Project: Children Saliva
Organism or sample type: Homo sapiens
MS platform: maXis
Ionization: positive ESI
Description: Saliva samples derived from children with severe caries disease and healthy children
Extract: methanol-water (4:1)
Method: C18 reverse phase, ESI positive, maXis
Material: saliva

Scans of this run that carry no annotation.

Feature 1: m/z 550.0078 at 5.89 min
[[548.3266, 69]; [528.9747, 53]; [527.9901, 63]; [526.9883, 95]; [475.0085, 40]; [342.9427, 71]; [320.1319, 61]; [312.1964, 40]; [262.1270, 48]; [115.9604, 100]]

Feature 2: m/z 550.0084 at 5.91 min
[[538.5059, 46]; [527.4796, 30]; [526.9896, 100]; [507.3366, 26]; [418.6519, 32]; [360.2941, 27]; [330.8463, 27]; [249.2278, 29]; [132.9813, 29]; [115.9587, 67]]

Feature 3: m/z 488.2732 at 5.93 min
[[469.7581, 16]; [469.3497, 14]; [359.1956, 25]; [315.1817, 18]; [284.1617, 14]; [283.1531, 100]; [253.1390, 39]; [207.0976, 44]; [177.0887, 61]; [171.0140, 16]]

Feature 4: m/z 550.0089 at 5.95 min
[[538.5002, 65]; [538.0094, 35]; [527.5078, 34]; [526.9973, 73]; [508.9863, 31]; [360.3033, 54]; [328.6615, 25]; [299.2542, 30]; [243.0899, 36]; [115.9614, 100]]

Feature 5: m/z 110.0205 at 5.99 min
[[110.0206, 100]; [100.9807, 2]; [100.0328, 3]; [99.0119, 26]; [96.0092, 10]; [90.0091, 8]; [87.0032, 29]; [81.9411, 6]]

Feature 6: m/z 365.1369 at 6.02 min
[[365.1369, 100]; [363.3488, 13]; [314.8946, 11]; [259.9748, 14]; [196.9824, 14]; [181.0950, 17]; [178.9597, 15]; [172.9827, 13]; [169.1951, 11]; [151.0323, 15]]

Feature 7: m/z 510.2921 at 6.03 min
[[416.2449, 16]; [362.2568, 22]; [320.8288, 16]; [284.1567, 23]; [283.1534, 56]; [226.1090, 16]; [207.0995, 100]; [204.0817, 21]; [177.0883, 76]; [155.0033, 24]]

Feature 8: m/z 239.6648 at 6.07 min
[[203.1746, 61]; [198.9838, 57]; [181.2032, 100]; [171.0026, 68]; [169.1056, 56]; [149.1302, 64]; [137.1362, 58]; [123.1197, 62]; [104.0481, 59]; [95.0890, 71]]

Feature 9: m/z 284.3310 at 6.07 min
[[284.3336, 100]; [269.2878, 9]; [269.2572, 9]; [247.2343, 7]; [244.9388, 9]; [206.0349, 8]; [149.1325, 8]; [136.1202, 7]; [101.0936, 9]; [97.0694, 12]]

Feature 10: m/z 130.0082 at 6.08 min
[[130.0078, 100]; [124.9998, 9]; [116.9924, 15]; [86.0158, 13]; [79.9985, 11]]

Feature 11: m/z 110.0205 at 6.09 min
[[110.0213, 100]; [106.9657, 8]; [102.0141, 14]; [99.0156, 7]; [98.0135, 14]; [96.0124, 26]; [87.0049, 47]; [81.9379, 11]; [77.9981, 20]; [77.0023, 10]]

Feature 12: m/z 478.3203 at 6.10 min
[[478.3222, 100]; [438.1931, 11]; [436.2505, 11]; [434.2586, 12]; [362.2397, 9]; [345.1325, 12]; [340.1832, 10]; [329.2015, 13]; [293.0732, 9]; [221.1476, 10]]

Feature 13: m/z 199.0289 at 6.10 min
[[199.0317, 19]; [183.1324, 20]; [176.9733, 19]; [176.9467, 28]; [176.0136, 25]; [175.9645, 19]; [158.0067, 100]; [156.9892, 19]; [139.9760, 19]; [125.0032, 28]]

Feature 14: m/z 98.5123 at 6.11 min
[[98.5124, 100]; [89.5039, 26]]

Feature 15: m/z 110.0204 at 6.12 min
[[110.0173, 35]; [99.0123, 100]; [96.0088, 43]; [90.9471, 34]; [87.0064, 70]; [82.0004, 35]; [77.9997, 35]]

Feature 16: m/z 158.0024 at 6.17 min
[[158.0014, 100]; [148.0421, 25]; [138.0394, 24]; [136.0340, 19]; [128.9489, 16]; [125.0029, 17]; [116.9752, 85]; [116.0673, 21]; [106.9922, 62]; [97.0067, 20]]

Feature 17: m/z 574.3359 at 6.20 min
[[572.4301, 22]; [529.0067, 21]; [341.0984, 21]; [301.1438, 61]; [291.1229, 23]; [279.1590, 82]; [205.0840, 100]; [197.1382, 27]; [149.0248, 44]; [109.1002, 22]]

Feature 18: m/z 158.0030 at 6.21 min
[[158.0014, 76]; [135.9553, 19]; [133.9795, 18]; [128.9505, 22]; [117.0297, 4]; [116.9939, 27]; [116.9753, 33]; [115.0869, 20]; [106.9913, 100]]

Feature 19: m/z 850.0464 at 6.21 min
[[850.0347, 27]; [809.0132, 14]; [808.0034, 100]; [731.3861, 11]; [675.9743, 14]; [522.9490, 12]; [342.9396, 13]; [245.9344, 13]; [184.0762, 30]; [129.0558, 13]]

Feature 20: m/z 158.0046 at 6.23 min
[[153.9594, 35]; [148.0190, 25]; [131.9976, 31]; [130.9691, 23]; [128.9511, 72]; [127.0059, 29]; [125.0007, 42]; [117.9394, 21]; [116.9814, 25]; [106.9919, 100]]

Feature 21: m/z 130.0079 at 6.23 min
[[130.0091, 100]; [113.0596, 15]; [110.0213, 11]; [97.0062, 6]]

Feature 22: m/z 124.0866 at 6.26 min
[[124.0888, 100]; [115.9539, 19]; [114.9674, 13]; [113.9638, 16]; [106.0757, 21]; [99.9487, 17]]

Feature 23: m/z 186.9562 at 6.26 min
[[186.9583, 24]; [181.9513, 58]; [163.9427, 100]; [163.1158, 32]; [162.9993, 18]; [151.0181, 17]; [145.9297, 67]; [128.9496, 39]; [114.9738, 45]; [97.9652, 18]]

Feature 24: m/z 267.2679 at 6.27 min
[[267.2715, 55]; [249.2614, 52]; [235.9987, 39]; [214.0134, 35]; [191.1820, 36]; [142.0809, 35]; [138.1381, 59]; [123.1153, 100]; [96.0872, 42]; [81.0722, 36]]

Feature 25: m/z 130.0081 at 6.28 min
[[130.0111, 100]; [102.0110, 27]; [97.0134, 42]; [88.9531, 36]; [86.0193, 35]; [78.9997, 26]]

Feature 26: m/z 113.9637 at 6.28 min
[[113.9636, 100]; [104.0078, 35]; [86.0563, 34]]

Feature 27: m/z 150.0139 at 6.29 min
[[150.0103, 14]; [132.0031, 100]; [131.9304, 14]; [91.0542, 20]]

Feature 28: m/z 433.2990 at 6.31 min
[[433.2993, 100]; [428.1731, 46]; [393.4104, 29]; [295.2103, 24]; [285.1307, 23]; [281.1049, 24]; [279.9687, 21]; [259.0801, 24]; [241.1695, 25]; [179.0007, 37]]

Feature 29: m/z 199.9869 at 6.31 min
[[182.9611, 28]; [177.9682, 25]; [176.9703, 35]; [158.9625, 49]; [158.0026, 100]; [144.1426, 33]; [141.0836, 43]; [140.9611, 33]; [125.0052, 28]; [97.9679, 25]]

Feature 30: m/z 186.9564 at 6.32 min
[[181.9481, 100]; [164.9684, 36]; [163.9404, 42]; [163.1155, 74]; [145.9554, 32]; [145.9321, 38]; [142.9764, 36]; [128.9498, 51]; [127.0950, 50]; [96.9520, 35]]

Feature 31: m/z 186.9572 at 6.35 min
[[181.9533, 66]; [165.0980, 16]; [163.9419, 100]; [163.1156, 47]; [158.1207, 18]; [145.9308, 56]; [145.1083, 26]; [119.9731, 17]; [114.9724, 19]; [114.1021, 16]]

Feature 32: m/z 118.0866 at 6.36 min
[[118.0880, 100]; [118.0401, 14]; [117.9766, 5]; [117.9577, 14]; [117.0868, 7]]

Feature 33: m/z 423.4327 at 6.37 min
[[423.4306, 100]; [379.0697, 7]; [350.3353, 10]; [338.2683, 8]; [285.3007, 9]; [278.0201, 8]; [213.1571, 8]; [184.9434, 8]; [184.0720, 9]; [123.1190, 18]]

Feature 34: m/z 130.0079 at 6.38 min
[[130.0074, 100]; [122.0189, 26]; [88.9849, 42]; [86.0146, 19]]

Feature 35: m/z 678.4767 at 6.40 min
[[678.4865, 100]; [661.4512, 13]; [491.9390, 14]; [479.0701, 16]; [390.8182, 13]; [375.2561, 13]; [335.1390, 14]; [184.0725, 15]; [184.0391, 14]; [85.1028, 15]]

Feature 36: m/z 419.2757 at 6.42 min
[[419.2758, 100]; [402.3382, 7]; [368.3220, 10]; [357.2026, 12]; [339.2362, 12]; [305.1247, 9]; [276.8550, 7]; [270.0353, 6]; [184.0715, 14]; [183.0767, 7]]

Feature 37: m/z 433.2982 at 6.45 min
[[433.2967, 100]; [415.3203, 22]; [410.2717, 18]; [401.2954, 20]; [387.8727, 18]; [266.9546, 17]; [229.0101, 20]; [183.1799, 20]; [164.9898, 19]; [99.0750, 18]]

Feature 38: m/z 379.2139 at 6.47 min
[[343.2193, 16]; [289.1810, 24]; [274.8585, 17]; [213.0340, 17]; [211.0237, 31]; [194.0230, 22]; [193.1262, 16]; [193.0161, 100]; [120.9959, 68]; [102.9852, 29]]

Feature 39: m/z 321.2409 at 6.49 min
[[321.2375, 100]; [319.2263, 17]; [303.2527, 23]; [301.0991, 18]; [285.2490, 23]; [276.9038, 16]; [239.0690, 17]; [217.8783, 14]; [213.0646, 26]; [203.0301, 19]]

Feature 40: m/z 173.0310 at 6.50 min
[[154.0447, 12]; [151.9337, 20]; [150.0214, 100]; [149.9377, 45]; [148.9768, 17]; [145.1379, 5]; [132.0046, 23]; [131.9319, 51]; [114.0870, 17]; [88.0117, 16]]

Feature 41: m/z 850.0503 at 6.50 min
[[850.0404, 49]; [847.6812, 32]; [846.6887, 15]; [809.0140, 15]; [808.0076, 100]; [758.1713, 10]; [650.2582, 13]; [472.2126, 11]; [457.7549, 13]; [184.0726, 99]]

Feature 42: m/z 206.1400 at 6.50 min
[[206.1404, 100]; [199.9688, 14]; [189.9776, 20]; [188.1275, 12]; [187.0387, 14]; [175.1124, 12]; [145.9297, 23]; [126.0492, 13]; [113.9696, 18]; [111.0715, 17]]

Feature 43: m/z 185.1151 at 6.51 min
[[185.1137, 100]; [163.9379, 18]; [163.1147, 28]; [161.9703, 13]; [161.9490, 13]; [159.9730, 15]; [142.9604, 13]; [141.0005, 15]; [128.9533, 20]; [116.9715, 19]]

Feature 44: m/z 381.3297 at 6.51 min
[[381.3293, 100]; [365.2968, 5]; [363.3178, 13]; [360.2426, 4]; [360.0457, 4]; [341.2756, 4]; [195.0681, 3]; [155.0771, 3]; [111.0432, 3]; [96.0307, 4]]

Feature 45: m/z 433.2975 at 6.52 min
[[433.3001, 100]; [431.2724, 57]; [386.2132, 36]; [371.1284, 41]; [355.8536, 36]; [283.0872, 38]; [267.0917, 36]; [194.9953, 54]; [141.0054, 40]; [111.1172, 39]]

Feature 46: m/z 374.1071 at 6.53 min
[[374.1054, 100]; [372.2999, 2]; [360.0806, 3]; [358.0717, 4]; [340.1475, 2]; [323.0942, 2]; [283.0511, 3]; [282.0516, 5]; [262.1070, 2]; [205.1189, 2]]

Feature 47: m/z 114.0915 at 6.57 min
[[114.1400, 4]; [114.0912, 100]; [113.9633, 47]; [113.0692, 30]]

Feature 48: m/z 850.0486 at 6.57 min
[[850.0452, 32]; [847.6766, 42]; [846.6838, 18]; [808.9968, 16]; [808.0023, 100]; [677.0243, 11]; [648.8782, 11]; [448.9820, 10]; [185.0800, 9]; [184.0740, 35]]

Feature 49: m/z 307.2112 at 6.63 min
[[307.2117, 100]; [305.2448, 67]; [289.2207, 26]; [287.0459, 25]; [223.1195, 55]; [178.0355, 29]; [171.0127, 29]; [139.1179, 25]; [102.9868, 25]; [89.0589, 27]]

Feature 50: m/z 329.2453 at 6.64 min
[[329.2450, 100]; [327.1673, 18]; [307.8425, 17]; [307.2195, 58]; [262.1263, 16]; [240.1139, 26]; [209.0581, 15]; [153.0029, 37]; [118.0824, 21]; [83.0869, 17]]

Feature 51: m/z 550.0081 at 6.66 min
[[548.3776, 30]; [548.3289, 38]; [529.3511, 27]; [480.9843, 32]; [385.3103, 34]; [376.1469, 30]; [371.1826, 25]; [291.2267, 31]; [281.2099, 100]; [215.1271, 25]]

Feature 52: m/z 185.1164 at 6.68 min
[[185.1125, 100]; [181.9490, 10]; [181.1256, 14]; [163.1145, 31]; [141.0657, 10]; [131.9733, 11]; [128.9531, 12]; [127.0925, 25]; [123.0821, 10]; [113.9598, 26]]

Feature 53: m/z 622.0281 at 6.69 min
[[622.0266, 100]; [620.3950, 6]; [540.0171, 9]; [517.1093, 6]; [477.9899, 9]; [415.9680, 8]; [351.9575, 7]; [317.1359, 9]; [287.9437, 6]; [250.9121, 6]]

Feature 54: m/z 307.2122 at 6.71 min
[[307.2151, 100]; [305.2455, 30]; [295.0096, 17]; [291.2301, 19]; [289.1923, 23]; [246.1278, 18]; [223.1119, 34]; [171.0103, 51]; [153.0064, 21]; [107.0729, 19]]

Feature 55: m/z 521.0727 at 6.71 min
[[521.0739, 100]; [519.3095, 10]; [483.0804, 22]; [481.0877, 11]; [457.1577, 11]; [405.0059, 12]; [388.9914, 9]; [302.9576, 9]; [135.0635, 12]; [117.0901, 18]]

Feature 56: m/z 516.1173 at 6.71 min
[[482.0784, 71]; [481.0823, 100]; [421.0402, 30]; [407.0091, 30]; [405.0140, 30]; [387.9987, 30]; [387.0092, 41]; [326.9721, 30]; [215.0887, 28]; [197.0755, 32]]

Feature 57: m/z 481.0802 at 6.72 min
[[423.0389, 42]; [423.0097, 38]; [421.0440, 63]; [405.0115, 100]; [362.9944, 30]; [361.0067, 36]; [324.9843, 31]; [197.0738, 51]; [135.0634, 36]; [85.1023, 33]]

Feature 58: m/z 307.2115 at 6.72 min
[[307.2135, 100]; [305.2450, 34]; [289.1986, 17]; [223.1253, 18]; [212.1030, 16]; [152.9980, 19]; [131.0659, 15]; [128.1130, 13]; [121.0123, 24]; [102.9837, 15]]

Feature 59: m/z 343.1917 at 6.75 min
[[343.1907, 100]; [341.2618, 10]; [341.2495, 10]; [319.0259, 7]; [282.1246, 9]; [213.2064, 7]; [184.0733, 14]; [181.1939, 6]; [139.0764, 6]; [104.1048, 6]]

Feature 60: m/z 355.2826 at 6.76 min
[[355.2793, 100]; [336.3402, 16]; [332.3089, 13]; [331.2981, 33]; [313.2879, 14]; [313.1800, 15]; [235.0625, 16]; [175.1334, 12]; [85.0980, 13]; [77.0105, 13]]

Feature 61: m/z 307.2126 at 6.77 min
[[307.2135, 100]; [305.2443, 29]; [284.0311, 10]; [273.9489, 10]; [223.1151, 22]; [205.1078, 11]; [174.1309, 10]; [153.0082, 13]; [149.0253, 11]; [121.0115, 19]]

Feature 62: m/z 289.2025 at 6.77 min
[[289.2047, 18]; [269.2252, 18]; [239.1133, 100]; [223.1203, 37]; [205.1067, 22]; [199.1358, 17]; [171.0141, 69]; [157.0041, 17]; [153.0003, 45]; [121.0126, 46]]

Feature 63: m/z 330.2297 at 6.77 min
[[316.1778, 37]; [315.1720, 100]; [307.2109, 74]; [239.1130, 29]; [238.1310, 14]; [237.1254, 25]; [223.1207, 18]; [153.0056, 15]; [137.0079, 27]; [119.0840, 20]]

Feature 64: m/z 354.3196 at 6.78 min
[[354.3194, 100]; [343.7784, 23]; [332.3107, 26]; [331.2994, 74]; [319.2991, 17]; [287.8365, 18]; [223.2098, 22]; [174.9540, 22]; [135.0063, 20]; [130.0768, 17]]

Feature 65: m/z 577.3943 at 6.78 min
[[577.3998, 100]; [512.2937, 41]; [509.2919, 46]; [497.3011, 50]; [496.3866, 39]; [495.2818, 41]; [325.0873, 67]; [255.0221, 39]; [255.0001, 50]; [240.9851, 44]]

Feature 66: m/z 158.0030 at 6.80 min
[[158.0050, 100]; [150.0111, 18]; [130.0075, 16]; [125.0044, 16]; [116.9748, 37]; [106.9904, 54]]

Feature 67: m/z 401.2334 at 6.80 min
[[401.2329, 100]; [399.2600, 21]; [359.8942, 15]; [349.6939, 17]; [339.8327, 16]; [329.0324, 18]; [289.2566, 15]; [185.0679, 15]; [184.0714, 39]; [183.0804, 19]]

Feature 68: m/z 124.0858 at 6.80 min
[[124.0864, 100]; [123.1176, 11]; [123.0878, 12]]

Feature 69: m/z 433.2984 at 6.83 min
[[433.3003, 100]; [431.2566, 40]; [318.2500, 33]; [315.1861, 27]; [303.2537, 27]; [265.8323, 25]; [228.1174, 29]; [156.9868, 26]; [154.0086, 23]; [109.0662, 46]]

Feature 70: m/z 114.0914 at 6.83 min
[[114.1131, 3]; [114.0908, 100]; [113.9742, 11]; [113.9613, 11]; [113.0686, 5]]

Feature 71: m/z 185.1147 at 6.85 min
[[185.1169, 100]; [181.9549, 22]; [178.9904, 13]; [163.9761, 12]; [163.1187, 15]; [161.9754, 17]; [159.9672, 21]; [126.9663, 15]; [117.9788, 20]; [114.9450, 13]]

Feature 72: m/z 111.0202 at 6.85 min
[[111.0227, 100]; [99.0102, 16]; [92.9850, 32]; [78.0040, 59]]

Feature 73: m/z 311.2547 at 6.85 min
[[309.1165, 91]; [270.8891, 70]; [213.1141, 91]; [208.0306, 79]; [183.9730, 78]; [169.1979, 66]; [113.1315, 69]; [113.0619, 80]; [95.0157, 100]; [85.0932, 97]]

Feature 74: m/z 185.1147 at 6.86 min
[[185.1149, 100]; [167.0704, 17]; [163.1154, 34]; [161.9691, 18]; [145.1618, 7]; [143.9240, 24]; [139.0733, 16]; [127.0926, 20]; [119.9738, 21]; [99.9712, 21]]

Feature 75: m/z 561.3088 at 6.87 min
[[561.3100, 63]; [456.3070, 21]; [351.2123, 22]; [306.2485, 25]; [305.2450, 100]; [301.1441, 36]; [264.1531, 25]; [209.0826, 29]; [149.0787, 22]; [124.1171, 24]]

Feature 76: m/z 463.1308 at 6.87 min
[[372.0971, 31]; [355.0627, 34]; [300.0599, 58]; [299.0625, 59]; [298.0732, 41]; [285.0078, 59]; [281.0476, 32]; [225.0425, 85]; [223.0642, 100]; [207.0338, 62]]

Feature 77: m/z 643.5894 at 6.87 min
[[643.5972, 100]; [581.4437, 21]; [512.8385, 19]; [391.3056, 38]; [386.2271, 21]; [385.2722, 31]; [385.1405, 25]; [305.1182, 20]; [153.0261, 21]; [123.0081, 28]]

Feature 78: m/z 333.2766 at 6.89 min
[[322.9225, 55]; [309.2200, 52]; [305.2195, 55]; [287.2096, 77]; [273.1340, 67]; [271.2133, 77]; [181.0486, 58]; [180.1326, 100]; [147.0077, 55]; [139.0069, 67]]

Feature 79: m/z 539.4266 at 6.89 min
[[519.4162, 15]; [499.2710, 14]; [285.1776, 19]; [282.2763, 14]; [281.2054, 100]; [260.1442, 16]; [213.1468, 17]; [211.9303, 19]; [211.2065, 34]; [185.1120, 17]]

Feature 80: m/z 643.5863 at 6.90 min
[[643.5875, 100]; [604.4971, 17]; [432.3450, 15]; [391.3097, 20]; [386.2856, 22]; [385.2713, 17]; [357.2064, 25]; [295.1425, 16]; [167.0299, 17]; [116.0810, 16]]

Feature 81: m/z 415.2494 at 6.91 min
[[415.2480, 100]; [413.3000, 6]; [357.2026, 6]; [356.2808, 5]; [310.8945, 5]; [293.1877, 5]; [274.9392, 5]; [184.0739, 18]; [175.0398, 20]; [174.9997, 6]]

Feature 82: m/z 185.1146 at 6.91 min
[[185.1144, 100]; [163.1134, 24]; [161.9705, 16]; [145.9264, 10]; [143.9599, 32]; [139.9655, 11]; [129.9812, 15]; [126.9556, 11]; [103.9670, 12]; [100.9689, 18]]

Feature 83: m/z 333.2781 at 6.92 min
[[333.2752, 100]; [331.2320, 29]; [312.0250, 26]; [298.9031, 26]; [239.2348, 30]; [149.0587, 40]; [149.0308, 28]; [136.1190, 32]; [97.1039, 31]; [77.0033, 32]]

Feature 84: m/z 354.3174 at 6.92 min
[[354.3172, 64]; [352.3552, 19]; [352.3226, 22]; [335.2891, 31]; [333.2183, 19]; [332.2148, 100]; [331.2892, 30]; [313.2883, 24]; [226.2118, 20]; [209.1191, 21]]

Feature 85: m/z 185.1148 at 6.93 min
[[185.1154, 100]; [181.9532, 31]; [163.1152, 16]; [162.9703, 11]; [161.9323, 7]; [143.9641, 16]; [140.9914, 8]; [127.0437, 7]; [117.9813, 7]; [114.9689, 8]]

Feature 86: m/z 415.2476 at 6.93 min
[[415.2443, 100]; [370.2275, 12]; [266.9905, 18]; [264.2732, 35]; [184.1017, 13]; [184.0731, 78]; [175.0389, 31]; [156.1358, 22]; [109.0637, 14]; [86.0985, 13]]

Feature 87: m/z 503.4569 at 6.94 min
[[503.4584, 100]; [501.4389, 12]; [501.3820, 16]; [501.3432, 12]; [501.2761, 15]; [438.2025, 13]; [410.9532, 13]; [235.1339, 12]; [147.1200, 16]; [123.1169, 38]]

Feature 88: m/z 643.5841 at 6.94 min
[[643.5884, 100]; [625.5771, 14]; [538.5242, 11]; [443.1718, 9]; [391.2973, 29]; [249.1035, 9]; [237.8674, 9]; [171.0191, 9]; [137.0116, 14]; [121.0106, 12]]

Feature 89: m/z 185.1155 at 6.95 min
[[185.1162, 100]; [181.9534, 21]; [164.1129, 6]; [163.9351, 15]; [163.1162, 19]; [145.9326, 6]; [145.1039, 9]; [141.0022, 7]; [127.9760, 8]; [113.9667, 6]]

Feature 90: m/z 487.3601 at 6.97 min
[[487.3607, 100]; [485.2980, 13]; [485.2465, 12]; [470.9428, 11]; [467.3842, 12]; [277.9684, 14]; [240.9805, 12]; [239.1126, 19]; [187.0963, 13]; [171.0157, 18]]

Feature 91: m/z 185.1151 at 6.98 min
[[185.1162, 100]; [181.9885, 7]; [163.1169, 15]; [161.9685, 10]; [145.1027, 15]; [143.9839, 7]; [143.9592, 18]; [143.0910, 10]; [142.9587, 9]; [99.9696, 6]]

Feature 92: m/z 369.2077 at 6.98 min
[[369.2062, 100]; [367.2437, 8]; [353.1807, 9]; [352.3251, 6]; [331.1999, 6]; [329.2400, 7]; [244.9047, 6]; [233.9952, 6]; [193.9829, 5]; [139.1123, 5]]

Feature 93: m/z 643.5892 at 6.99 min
[[643.5878, 100]; [577.1154, 11]; [549.0092, 11]; [532.8665, 10]; [438.7828, 16]; [391.3031, 36]; [375.8242, 10]; [365.1922, 11]; [183.0092, 10]; [122.0835, 10]]

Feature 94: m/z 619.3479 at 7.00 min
[[619.3473, 100]; [540.0023, 2]; [353.9361, 2]; [241.1418, 8]; [238.9982, 2]; [224.0871, 2]; [196.9895, 2]; [186.9623, 2]; [183.1018, 2]; [178.9845, 3]]

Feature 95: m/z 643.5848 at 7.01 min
[[643.5818, 100]; [641.4091, 6]; [615.2209, 7]; [565.0598, 7]; [544.9741, 7]; [391.3044, 33]; [213.9692, 6]; [153.0099, 9]; [137.0144, 10]; [121.0125, 12]]

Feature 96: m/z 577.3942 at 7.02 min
[[577.3945, 10]; [575.3229, 100]; [532.3229, 4]; [509.2908, 8]; [341.1037, 5]; [256.9901, 4]; [254.9970, 7]; [254.2874, 4]; [225.9895, 8]; [224.9896, 8]]

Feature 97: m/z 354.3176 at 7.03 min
[[354.3190, 100]; [352.3195, 37]; [333.3066, 29]; [332.3046, 47]; [331.3055, 25]; [313.2876, 24]; [290.2323, 27]; [131.0875, 31]; [99.0605, 30]; [85.0678, 26]]

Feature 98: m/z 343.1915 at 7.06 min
[[343.1913, 100]; [341.2809, 13]; [341.2602, 8]; [305.2259, 6]; [303.2360, 5]; [301.1328, 5]; [283.2652, 7]; [257.2744, 7]; [184.0706, 6]; [113.0440, 7]]

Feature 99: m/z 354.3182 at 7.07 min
[[354.3177, 100]; [339.3384, 13]; [331.3021, 44]; [313.2911, 28]; [299.1212, 16]; [223.0102, 18]; [131.0936, 13]; [121.1019, 12]; [118.0349, 14]; [99.0619, 15]]

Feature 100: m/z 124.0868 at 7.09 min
[[124.0874, 100]; [83.9497, 12]]
